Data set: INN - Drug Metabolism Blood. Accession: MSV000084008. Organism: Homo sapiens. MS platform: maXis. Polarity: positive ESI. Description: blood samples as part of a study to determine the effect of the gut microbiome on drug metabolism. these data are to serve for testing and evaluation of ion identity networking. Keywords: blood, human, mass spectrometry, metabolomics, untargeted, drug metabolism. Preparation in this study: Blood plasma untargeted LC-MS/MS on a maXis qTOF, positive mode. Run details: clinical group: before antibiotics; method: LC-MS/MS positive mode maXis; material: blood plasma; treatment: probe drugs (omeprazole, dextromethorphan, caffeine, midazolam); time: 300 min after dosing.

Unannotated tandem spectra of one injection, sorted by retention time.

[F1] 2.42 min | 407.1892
mass <- c(104.053, 116.075, 163.036, 171.079, 178.053, 194.889, 206.879, 208.878, 267.100, 288.210, 294.961, 301.302, 328.990, 350.195, 376.943, 377.000, 377.275, 407.186)
intensity <- c(92, 87, 79, 57, 104, 74, 54, 54, 79, 57, 57, 45, 116, 77, 99, 67, 82, 999)

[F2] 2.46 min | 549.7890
mass <- c(107.062, 131.083, 138.068, 160.079, 164.931, 166.083, 169.078, 178.121, 184.039, 216.103, 297.164, 308.003, 324.149, 358.125, 481.757, 506.037, 533.051, 540.799, 545.558, 545.620, 547.761, 549.788)
intensity <- c(130, 136, 164, 119, 99, 147, 123, 143, 109, 109, 109, 136, 269, 112, 123, 116, 109, 157, 106, 123, 136, 999)

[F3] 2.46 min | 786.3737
mass <- c(214.117, 237.139, 240.137, 293.006, 314.993, 358.921, 435.101, 472.286, 481.742, 497.199, 604.724, 612.005, 642.351, 642.854, 663.448, 691.316, 695.370, 718.845, 774.111, 776.858, 780.368, 786.371)
intensity <- c(102, 99, 144, 226, 361, 99, 97, 149, 99, 177, 99, 99, 113, 188, 105, 108, 102, 102, 108, 144, 171, 999)

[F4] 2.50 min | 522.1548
mass <- c(166.083, 168.046, 198.059, 234.987, 251.001, 274.151, 293.007, 328.108, 345.129, 346.120, 347.129, 349.041, 374.095, 376.088, 391.995, 413.239, 414.326, 437.111, 457.510, 486.250, 493.196, 522.157)
intensity <- c(62, 133, 201, 108, 71, 213, 71, 179, 111, 111, 114, 99, 80, 102, 84, 148, 93, 80, 121, 102, 114, 999)

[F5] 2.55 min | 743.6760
mass <- c(232.986, 240.133, 271.142, 355.189, 382.170, 497.201, 504.772, 505.268, 506.265, 578.298, 578.837, 612.021, 652.321, 680.343, 680.862, 731.669, 737.326, 737.653, 738.006, 738.328, 738.660, 743.677)
intensity <- c(72, 94, 47, 63, 113, 54, 61, 58, 58, 63, 53, 47, 62, 134, 70, 51, 49, 60, 128, 53, 60, 999)

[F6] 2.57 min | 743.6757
mass <- c(230.081, 240.136, 263.131, 268.125, 337.150, 344.120, 382.176, 576.203, 578.804, 651.853, 680.346, 680.850, 685.340, 694.360, 732.331, 732.653, 737.675, 737.996, 738.335, 739.002, 740.291, 743.670)
intensity <- c(172, 201, 54, 72, 61, 72, 65, 72, 106, 85, 231, 152, 60, 71, 57, 71, 133, 81, 88, 87, 76, 999)

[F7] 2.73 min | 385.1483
mass <- c(209.118, 217.029, 223.008, 234.961, 239.009, 279.000, 304.998, 341.027, 342.924, 343.108, 344.112, 358.864, 365.177, 366.145, 385.149)
intensity <- c(999, 60, 81, 63, 49, 84, 95, 53, 74, 39, 88, 98, 42, 67, 455)

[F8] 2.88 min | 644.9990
mass <- c(200.866, 305.195, 316.971, 319.246, 331.068, 342.103, 357.030, 413.288, 440.885, 442.868, 466.214, 483.852, 494.730, 509.018, 530.971, 539.929, 540.936, 546.782, 565.087, 583.924, 586.788, 598.898)
intensity <- c(821, 621, 843, 510, 666, 577, 621, 621, 755, 710, 577, 555, 355, 932, 466, 599, 466, 666, 399, 999, 710, 755)

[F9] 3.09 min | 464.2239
mass <- c(113.975, 129.102, 161.134, 166.094, 196.111, 205.094, 221.032, 223.153, 254.205, 255.087, 264.989, 269.128, 285.164, 288.163, 289.162, 292.197, 297.126, 361.739, 375.012, 390.189, 448.242, 464.219)
intensity <- c(45, 48, 58, 50, 51, 53, 46, 73, 63, 73, 43, 43, 91, 455, 68, 55, 162, 43, 65, 53, 73, 999)

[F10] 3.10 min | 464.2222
mass <- c(198.187, 199.038, 203.071, 211.121, 269.128, 271.110, 271.189, 288.164, 297.124, 298.132, 343.126, 344.119, 344.172, 367.075, 404.201, 429.281, 441.154, 446.317, 450.192, 461.212, 462.418, 464.218)
intensity <- c(54, 42, 42, 45, 83, 43, 51, 461, 392, 90, 43, 52, 43, 56, 63, 41, 56, 50, 41, 60, 52, 999)

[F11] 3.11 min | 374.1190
mass <- c(145.000, 149.072, 150.069, 178.038, 192.064, 226.056, 273.047, 274.022, 316.161, 341.121, 350.102, 374.121)
intensity <- c(94, 153, 94, 42, 52, 94, 64, 52, 86, 79, 74, 999)

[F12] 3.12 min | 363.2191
mass <- c(101.060, 121.061, 133.092, 135.080, 143.085, 150.093, 151.098, 152.093, 161.132, 163.110, 185.132, 188.898, 270.196, 275.059, 284.070, 285.749, 293.076, 309.185, 327.192, 328.193, 361.669, 363.222)
intensity <- c(103, 139, 93, 115, 90, 159, 151, 105, 100, 110, 95, 100, 132, 242, 93, 93, 122, 235, 103, 132, 132, 999)

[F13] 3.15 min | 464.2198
mass <- c(90.065, 102.970, 191.045, 203.071, 232.141, 238.109, 238.999, 288.169, 289.160, 297.124, 299.135, 300.147, 303.087, 337.254, 341.810, 350.997, 376.156, 387.205, 405.204, 415.194, 430.313, 464.219)
intensity <- c(43, 33, 44, 70, 46, 34, 40, 54, 46, 208, 31, 44, 37, 78, 30, 47, 36, 43, 46, 55, 37, 999)

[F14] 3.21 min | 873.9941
mass <- c(84.044, 102.057, 120.080, 127.088, 129.103, 130.063, 136.077, 159.092, 217.137, 256.134, 373.211, 588.313, 655.325, 718.647, 786.428, 849.870, 857.471, 863.535, 868.449, 869.860, 871.279, 871.874)
intensity <- c(509, 434, 721, 300, 918, 297, 999, 336, 366, 258, 568, 297, 287, 229, 473, 320, 330, 340, 340, 268, 255, 375)

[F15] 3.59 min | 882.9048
mass <- c(86.097, 120.081, 136.075, 138.056, 201.121, 217.086, 245.072, 366.141, 398.209, 645.311, 822.046, 828.141, 851.721, 857.248, 857.348, 859.675, 866.950, 873.696, 874.451, 875.506, 876.155, 878.779)
intensity <- c(464, 999, 211, 299, 230, 209, 296, 425, 340, 272, 318, 211, 233, 258, 217, 269, 211, 217, 428, 252, 214, 222)

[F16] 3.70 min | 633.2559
mass <- c(225.101, 254.109, 269.038, 286.138, 299.095, 299.144, 306.958, 318.148, 331.035, 381.046, 411.216, 412.149, 419.351, 429.166, 430.188, 456.307, 459.341, 571.007, 583.260, 584.239, 585.991, 633.254)
intensity <- c(95, 70, 70, 112, 78, 515, 85, 117, 80, 85, 70, 66, 114, 238, 95, 68, 73, 78, 83, 75, 68, 999)

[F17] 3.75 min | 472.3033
mass <- c(164.919, 165.160, 169.104, 181.122, 244.003, 265.021, 279.202, 279.227, 280.225, 297.136, 308.923, 363.043, 371.288, 377.935, 395.220, 429.231)
intensity <- c(500, 749, 999, 583, 645, 687, 437, 375, 458, 624, 478, 478, 957, 812, 583, 645)

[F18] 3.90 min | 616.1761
mass <- c(166.086, 225.937, 230.997, 257.113, 274.929, 299.137, 328.180, 329.055, 335.169, 351.210, 372.804, 423.679, 443.273, 455.171, 487.841, 498.149, 499.143, 557.173, 558.166, 559.164, 598.231, 616.176)
intensity <- c(62, 59, 53, 48, 56, 46, 61, 62, 45, 48, 59, 49, 49, 48, 65, 112, 43, 139, 97, 86, 53, 999)

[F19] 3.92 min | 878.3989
mass <- c(308.127, 309.133, 310.139, 326.141, 593.264, 594.267)
intensity <- c(999, 219, 36, 61, 186, 76)

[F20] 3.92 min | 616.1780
mass <- c(190.113, 216.923, 247.998, 286.139, 330.778, 334.243, 420.281, 463.227, 475.987, 480.219, 497.144, 501.142, 540.006, 557.163, 557.220, 558.016, 558.165, 559.168, 588.228, 599.265, 614.183, 616.178)
intensity <- c(31, 33, 37, 80, 40, 60, 31, 52, 33, 56, 33, 32, 37, 184, 33, 36, 153, 36, 41, 50, 101, 999)

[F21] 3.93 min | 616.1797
mass <- c(97.029, 229.925, 241.089, 244.928, 271.938, 297.129, 335.216, 377.165, 425.311, 468.854, 482.234, 496.689, 498.145, 498.411, 499.155, 554.591, 557.099, 557.159, 558.169, 599.349, 614.193, 616.176)
intensity <- c(34, 31, 27, 41, 26, 30, 29, 29, 27, 35, 33, 39, 76, 31, 43, 28, 32, 160, 61, 41, 51, 999)

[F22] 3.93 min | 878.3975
mass <- c(86.098, 137.081, 160.076, 308.127, 309.133, 309.186, 310.133, 326.135, 593.263, 594.260, 594.286, 644.370, 735.368, 766.233, 789.405, 793.311, 848.155, 851.854, 867.383, 868.445, 873.453, 875.969)
intensity <- c(41, 37, 37, 999, 263, 43, 37, 94, 241, 69, 76, 64, 37, 46, 37, 63, 44, 45, 43, 47, 65, 67)

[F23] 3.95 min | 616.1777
mass <- c(180.121, 199.110, 279.029, 283.001, 284.842, 329.209, 336.259, 356.921, 407.924, 487.224, 494.178, 498.149, 499.158, 555.149, 557.161, 558.169, 559.199, 572.189, 614.175, 614.221, 614.463, 616.178)
intensity <- c(29, 25, 23, 23, 21, 21, 22, 20, 27, 28, 26, 70, 20, 30, 165, 43, 25, 23, 72, 22, 23, 999)

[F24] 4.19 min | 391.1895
mass <- c(99.990, 125.087, 172.119, 213.917, 218.886, 223.110, 274.920, 389.209, 389.246, 391.189)
intensity <- c(64, 90, 70, 90, 77, 90, 96, 54, 54, 999)

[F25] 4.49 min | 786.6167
mass <- c(127.962, 129.101, 184.075, 188.038, 338.118, 440.122, 447.722, 453.759, 511.285, 515.299, 525.797, 623.641, 660.288, 684.970, 718.043, 726.520, 744.023, 748.563, 766.005, 767.502, 784.601, 786.616)
intensity <- c(68, 86, 999, 45, 52, 45, 56, 48, 52, 61, 68, 70, 45, 56, 75, 59, 48, 45, 50, 50, 100, 432)

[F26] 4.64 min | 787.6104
mass <- c(157.014, 166.064, 184.074, 185.079, 186.084, 320.221, 350.947, 377.764, 425.015, 481.261, 535.692, 536.449, 539.262, 544.971, 547.683, 585.203, 676.969, 700.993, 705.716, 731.157, 783.501, 787.606)
intensity <- c(44, 58, 999, 45, 51, 42, 34, 37, 39, 38, 37, 46, 58, 46, 35, 37, 46, 32, 39, 44, 35, 197)

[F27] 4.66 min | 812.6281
mass <- c(124.999, 166.060, 184.075, 185.085, 275.103, 313.858, 355.864, 373.813, 464.157, 498.774, 512.558, 620.728, 625.525, 655.547, 655.813, 699.866, 723.588, 742.990, 748.935, 809.276, 809.597, 812.618)
intensity <- c(47, 47, 999, 140, 47, 60, 77, 47, 53, 60, 51, 57, 64, 51, 47, 66, 55, 66, 55, 66, 58, 474)

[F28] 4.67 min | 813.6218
mass <- c(125.001, 158.962, 169.168, 184.074, 185.077, 186.072, 208.138, 271.068, 366.243, 384.073, 417.179, 420.208, 474.184, 497.115, 515.398, 543.229, 728.095, 748.701, 809.396, 809.577, 811.424, 813.620)
intensity <- c(47, 41, 80, 999, 41, 55, 87, 72, 50, 54, 44, 47, 65, 47, 46, 52, 58, 47, 46, 47, 57, 132)

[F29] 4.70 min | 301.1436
mass <- c(97.106, 98.102, 111.116, 123.080, 125.077, 129.094, 147.013, 167.140, 178.968, 182.162, 196.975, 202.950, 210.921, 213.196, 246.161, 247.250, 265.252, 266.269, 277.134, 279.056, 295.119, 301.145)
intensity <- c(49, 82, 60, 54, 45, 49, 69, 69, 49, 47, 84, 75, 39, 86, 103, 95, 54, 77, 62, 82, 47, 999)

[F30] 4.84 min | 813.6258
mass <- c(124.999, 184.075, 811.657)
intensity <- c(37, 999, 55)

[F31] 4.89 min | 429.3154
mass <- c(147.073, 165.126, 208.018, 231.788, 236.147, 242.970, 255.090, 255.894, 282.053, 282.242, 297.110, 311.300, 329.781, 361.174, 381.342, 382.403, 391.320, 395.738, 411.254, 427.125, 427.206, 429.315)
intensity <- c(118, 85, 103, 115, 97, 85, 106, 94, 85, 115, 85, 314, 97, 75, 94, 97, 94, 91, 103, 100, 118, 999)

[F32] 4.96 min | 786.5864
mass <- c(86.099, 184.074, 185.079)
intensity <- c(34, 999, 73)

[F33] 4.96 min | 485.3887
mass <- c(121.102, 153.169, 191.190, 197.190, 225.166, 243.145, 278.312, 279.242, 289.217, 300.264, 306.252, 323.255, 389.350, 403.354, 414.362, 430.355, 431.346, 444.227, 453.330, 463.961, 464.374, 483.304)
intensity <- c(523, 602, 809, 555, 841, 539, 999, 539, 555, 523, 729, 841, 872, 523, 650, 872, 792, 523, 587, 587, 602, 777)

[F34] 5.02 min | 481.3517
mass <- c(123.119, 139.112, 151.107, 167.051, 245.188, 260.104, 274.219, 309.194, 339.251, 340.184, 340.251, 399.799, 401.319, 426.272, 429.340, 447.346, 456.152, 463.336, 465.357, 479.335, 479.380, 481.350)
intensity <- c(127, 110, 96, 88, 91, 91, 88, 99, 132, 91, 91, 88, 140, 96, 94, 129, 88, 102, 184, 193, 184, 999)

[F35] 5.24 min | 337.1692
mass <- c(153.992, 160.973, 165.019, 173.993, 181.052, 183.068, 185.018, 189.008, 199.002, 199.025, 203.024, 207.137, 209.087, 211.026, 224.028, 225.041, 239.052, 247.094, 295.158, 335.148, 335.259, 337.170)
intensity <- c(117, 100, 98, 114, 131, 93, 138, 420, 155, 98, 191, 105, 117, 95, 124, 102, 98, 95, 95, 193, 191, 999)

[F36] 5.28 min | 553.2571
mass <- c(181.086, 241.179, 244.899, 257.105, 263.133, 273.190, 327.144, 379.286, 423.317, 431.157, 437.269, 453.379, 512.188, 514.105, 519.398, 529.290, 550.640, 551.302, 551.379, 551.408, 551.622, 553.255)
intensity <- c(111, 128, 98, 128, 98, 131, 95, 102, 118, 98, 105, 105, 170, 98, 220, 111, 118, 144, 151, 118, 167, 999)

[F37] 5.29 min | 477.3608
mass <- c(153.074, 251.052, 251.238, 252.075, 279.235, 295.125, 308.290, 311.202, 313.110, 351.081, 361.204, 403.219, 407.170, 414.126, 436.295, 437.799, 439.359, 439.899, 441.393, 459.371, 461.406, 475.336)
intensity <- c(609, 390, 426, 353, 341, 438, 305, 487, 414, 487, 365, 329, 548, 560, 402, 621, 536, 390, 585, 560, 390, 999)

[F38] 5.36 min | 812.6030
mass <- c(184.075, 185.080, 808.577, 810.602)
intensity <- c(999, 53, 31, 30)

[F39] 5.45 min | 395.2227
mass <- c(158.996, 168.030, 170.996, 173.012, 187.028, 203.021, 209.086, 261.092, 263.158, 313.175, 314.164, 315.164, 331.181, 349.188, 351.188, 355.805, 367.197, 368.212, 370.206, 372.205, 374.201, 392.231)
intensity <- c(151, 119, 169, 234, 116, 139, 154, 160, 125, 267, 270, 130, 999, 851, 199, 130, 450, 148, 119, 362, 169, 122)

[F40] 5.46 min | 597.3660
mass <- c(184.044, 185.011, 187.125, 189.010, 199.009, 210.992, 246.166, 287.080, 339.287, 355.176, 370.192, 373.191, 375.184, 388.203, 389.197, 391.200, 392.206, 393.196, 394.188, 462.379, 477.261, 597.370)
intensity <- c(39, 59, 42, 68, 41, 38, 50, 55, 63, 54, 65, 361, 104, 103, 55, 999, 163, 265, 75, 50, 50, 126)

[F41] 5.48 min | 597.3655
mass <- c(158.994, 170.990, 213.043, 269.084, 283.223, 299.268, 315.088, 373.189, 375.186, 388.208, 389.185, 391.201, 392.208, 393.201, 394.198, 424.202, 426.187, 506.368, 533.205, 579.539, 595.550, 597.367)
intensity <- c(171, 122, 136, 120, 131, 117, 101, 408, 139, 161, 139, 999, 212, 613, 302, 122, 131, 125, 109, 136, 732, 313)

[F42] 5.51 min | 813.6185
mass <- c(184.074, 185.080, 811.676, 813.620)
intensity <- c(999, 37, 67, 171)

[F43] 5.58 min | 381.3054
mass <- c(80.947, 114.057, 137.059, 140.121, 149.129, 165.095, 186.089, 213.054, 223.098, 249.226, 255.977, 269.111, 323.111, 379.251, 381.302)
intensity <- c(105, 100, 91, 50, 108, 100, 100, 73, 123, 88, 73, 91, 111, 62, 999)

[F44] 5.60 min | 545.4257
mass <- c(123.104, 131.000, 171.111, 173.121, 197.187, 221.161, 226.952, 229.200, 237.902, 253.071, 255.077, 263.236, 264.244, 329.249, 489.450, 505.291, 506.420, 524.445, 536.409, 542.396, 543.338, 543.401)
intensity <- c(144, 171, 212, 149, 140, 171, 149, 176, 180, 149, 153, 171, 140, 149, 144, 243, 257, 162, 216, 257, 212, 999)

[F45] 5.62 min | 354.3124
mass <- c(77.006, 95.014, 111.066, 113.077, 117.071, 131.091, 139.007, 145.109, 155.130, 227.057, 245.116, 261.175, 285.259, 286.229, 295.279, 313.292, 314.294, 323.101, 331.305, 331.760, 332.309, 338.342)
intensity <- c(113, 69, 73, 216, 76, 85, 80, 188, 94, 78, 115, 80, 92, 78, 149, 227, 90, 99, 999, 78, 285, 69)

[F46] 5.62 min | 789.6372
mass <- c(184.075, 786.605, 787.604)
intensity <- c(999, 235, 151)

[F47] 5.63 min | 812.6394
mass <- c(124.999, 184.075, 185.081, 810.597)
intensity <- c(37, 999, 40, 77)

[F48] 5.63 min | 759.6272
mass <- c(184.075, 425.838, 496.339, 551.281, 757.506, 759.637)
intensity <- c(999, 30, 31, 32, 33, 40)

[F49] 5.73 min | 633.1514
mass <- c(149.049, 190.902, 220.031, 224.072, 267.121, 270.003, 273.975, 301.062, 331.102, 332.104, 332.165, 348.182, 358.061, 368.879, 371.101, 373.106, 395.182, 494.392, 529.316, 631.370, 631.476, 633.152)
intensity <- c(43, 53, 43, 79, 53, 73, 59, 80, 80, 44, 61, 65, 71, 44, 88, 79, 43, 67, 47, 95, 51, 999)

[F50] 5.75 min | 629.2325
mass <- c(155.014, 207.031, 223.063, 266.999, 299.140, 306.105, 307.114, 331.104, 332.108, 339.253, 343.104, 349.207, 355.068, 357.073, 359.029, 371.101, 372.102, 373.100, 429.091, 627.212, 627.444, 629.236)
intensity <- c(69, 68, 161, 78, 173, 71, 68, 999, 301, 78, 410, 69, 142, 130, 91, 193, 113, 137, 105, 71, 127, 374)

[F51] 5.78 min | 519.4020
mass <- c(133.101, 137.134, 181.125, 195.176, 197.144, 223.169, 237.078, 237.146, 238.153, 239.163, 240.165, 262.228, 293.208, 303.229, 319.266, 369.276, 377.270, 467.391, 503.416, 517.384, 517.443, 519.404)
intensity <- c(31, 36, 39, 36, 36, 30, 36, 51, 34, 999, 182, 34, 30, 169, 38, 31, 97, 40, 66, 146, 34, 813)

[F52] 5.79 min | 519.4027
mass <- c(239.163, 240.171, 265.181, 303.227, 405.308, 431.371, 459.427, 487.430, 503.410, 505.417, 517.281, 517.385, 519.401)
intensity <- c(999, 125, 31, 146, 34, 36, 33, 31, 38, 45, 43, 99, 940)

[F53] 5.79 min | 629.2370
mass <- c(87.042, 130.098, 160.991, 161.135, 170.997, 181.019, 181.089, 187.154, 273.060, 309.166, 331.105, 332.109, 341.016, 343.102, 349.167, 355.069, 355.155, 372.107, 457.226, 556.283, 611.364, 626.931)
intensity <- c(70, 64, 72, 66, 66, 64, 96, 68, 66, 66, 999, 239, 102, 326, 84, 76, 68, 72, 74, 72, 66, 98)

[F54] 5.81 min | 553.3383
mass <- c(121.101, 147.116, 166.883, 174.991, 187.142, 277.288, 298.341, 337.179, 338.167, 369.186, 381.133, 459.941, 461.286, 493.421, 509.327, 533.452, 550.448, 550.628, 551.300, 551.364, 551.433, 551.625)
intensity <- c(80, 64, 59, 82, 73, 62, 102, 118, 66, 84, 62, 64, 64, 62, 75, 91, 125, 999, 62, 98, 248, 375)

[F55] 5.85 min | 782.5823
mass <- c(184.075, 185.075, 617.484, 618.477)
intensity <- c(999, 81, 43, 37)

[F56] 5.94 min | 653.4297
mass <- c(160.973, 184.084, 229.025, 269.082, 271.121, 323.150, 334.160, 338.337, 352.186, 356.174, 373.199, 374.201, 381.820, 391.199, 392.201, 393.197, 394.195, 395.200, 413.204, 415.218, 492.248, 592.382)
intensity <- c(110, 69, 71, 75, 71, 77, 84, 71, 96, 71, 171, 75, 82, 999, 530, 422, 71, 88, 69, 69, 86, 77)

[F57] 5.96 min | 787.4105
mass <- c(184.074, 185.077, 619.492, 620.497, 785.648)
intensity <- c(999, 67, 105, 75, 34)

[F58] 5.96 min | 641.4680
mass <- c(147.005, 162.910, 184.893, 196.105, 203.042, 203.176, 209.064, 284.814, 288.052, 359.219, 361.112, 361.233, 362.245, 369.068, 503.420, 561.036, 573.397, 605.349, 607.525, 613.262, 639.454, 641.476)
intensity <- c(68, 80, 84, 71, 84, 80, 96, 73, 73, 80, 82, 999, 89, 75, 82, 77, 89, 91, 80, 175, 448, 979)

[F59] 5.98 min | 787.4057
mass <- c(184.074, 185.079, 619.495, 620.491, 785.646)
intensity <- c(999, 55, 131, 35, 67)

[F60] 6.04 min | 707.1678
mass <- c(190.904, 200.970, 221.087, 223.070, 286.018, 298.093, 355.074, 357.076, 369.369, 371.104, 372.103, 375.106, 429.095, 430.089, 433.085, 447.118, 447.714, 551.332, 666.002, 705.516, 705.583, 707.169)
intensity <- c(33, 34, 30, 42, 40, 30, 34, 51, 45, 54, 48, 34, 35, 37, 37, 86, 32, 51, 33, 47, 60, 999)
